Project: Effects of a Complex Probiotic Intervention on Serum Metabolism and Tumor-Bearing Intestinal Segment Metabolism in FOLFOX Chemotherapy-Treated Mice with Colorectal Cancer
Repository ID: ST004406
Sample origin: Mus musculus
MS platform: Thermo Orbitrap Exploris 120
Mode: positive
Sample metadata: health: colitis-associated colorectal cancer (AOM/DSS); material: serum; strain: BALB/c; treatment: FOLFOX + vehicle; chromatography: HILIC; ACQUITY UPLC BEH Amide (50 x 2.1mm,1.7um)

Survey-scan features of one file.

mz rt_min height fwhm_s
370.074 4.74 1.6e5 17
642.326 4.74 1.0e5 4
83.061 4.75 9.8e5 22
613.159 4.75 1.5e5 16
204.147 4.75 1.4e5 16
82.053 4.75 8.9e4 57
110.071 4.76 2.5e6 34
484.277 4.76 8.2e5 3
157.074 4.76 3.9e5 56
70.065 4.80 6.5e5 5
158.081 4.80 1.5e5 61
95.060 4.80 1.4e5 64
115.087 4.81 2.2e6 19
205.155 4.81 1.0e6 14
218.150 4.81 2.1e5 15
156.086 4.83 2.2e5 3
272.018 4.84 1.8e5 41
279.686 4.84 1.6e5 7
188.139 4.85 7.8e5 10
301.152 4.85 1.6e5 4
175.127 4.86 2.5e5 5
197.101 4.86 8.7e4 15
130.097 4.88 2.5e5 26
191.139 4.89 2.8e6 16
189.135 4.89 1.4e6 20
174.124 4.89 3.8e5 14
521.021 4.89 2.9e5 7
1090.916 4.89 1.3e5 18
297.145 4.89 1.1e5 36
874.638 4.89 9.9e4 7
521.272 4.90 3.2e5 6
240.111 4.90 2.0e5 3
1090.668 4.90 1.5e5 30
157.108 4.90 1.4e5 23
1091.042 4.90 1.2e5 33
260.197 4.91 7.4e5 4
158.092 4.91 3.1e5 22
874.438 4.91 8.8e4 16
176.116 4.93 7.2e5 23
1093.045 4.93 2.3e5 31
319.161 4.93 2.0e5 20
876.140 4.93 1.2e5 16
1091.168 4.93 9.7e4 15
875.942 4.93 8.7e4 10
84.081 4.94 1.1e6 4
191.077 4.94 1.8e5 14
190.157 4.94 1.3e5 11
971.374 4.94 1.1e5 13
876.240 4.95 1.3e5 10
148.111 4.95 1.1e5 15
876.540 4.95 1.1e5 28
129.102 4.96 3.3e5 24
175.129 4.96 3.2e5 18
169.094 4.96 1.7e5 13
175.132 4.96 1.7e5 13
84.081 4.98 1.1e6 13
144.102 4.98 1.8e5 10
876.341 4.99 1.3e5 9
874.537 4.99 1.3e5 12
214.647 4.99 1.2e5 4
147.121 4.99 9.6e4 15
876.041 5.00 1.1e5 13
147.105 5.00 1.1e5 10
175.135 5.00 9.3e4 16
973.489 5.00 8.4e4 21
161.129 5.01 2.6e6 12
179.128 5.01 1.4e6 4
208.156 5.01 2.0e5 13
147.118 5.01 1.9e5 7
228.171 5.01 1.3e5 4
340.223 5.01 1.3e5 4
151.062 5.01 1.0e5 109
1038.898 5.01 8.8e4 6
1090.792 5.02 1.8e5 4
1095.664 5.02 8.2e4 7
309.166 5.04 1.4e6 29
553.250 5.04 9.9e4 5
175.106 5.05 1.4e5 13
369.250 5.06 4.9e5 5
546.241 5.06 4.9e5 5
185.128 5.07 9.2e4 11
175.143 5.09 2.5e6 9
151.626 5.10 8.5e5 5
72.081 5.11 3.7e5 87
106.086 5.11 1.6e5 114
298.187 5.12 6.9e5 11
228.090 5.12 1.0e5 37
197.989 5.12 8.9e4 68
156.069 5.18 1.6e5 15
74.060 5.19 5.3e5 53
104.071 5.20 5.9e5 99
126.055 5.20 3.7e5 70
156.070 5.20 1.6e5 5
99.092 5.20 1.1e5 26
114.066 5.23 8.3e5 94
97.076 5.23 6.7e5 100
199.108 5.23 9.7e4 66
206.152 5.24 3.2e5 10
146.081 5.24 2.2e5 94
616.177 5.24 1.5e5 17
202.180 5.24 1.3e5 54
250.178 5.26 1.1e5 45
301.141 5.26 1.1e5 43
122.081 5.34 9.2e5 97
120.081 5.34 1.6e5 31
130.159 5.42 4.3e5 16
260.212 5.42 9.1e4 19
250.988 5.62 1.0e5 24
338.342 5.71 2.5e5 26
647.460 5.73 1.4e5 21
74.097 5.88 8.3e5 5
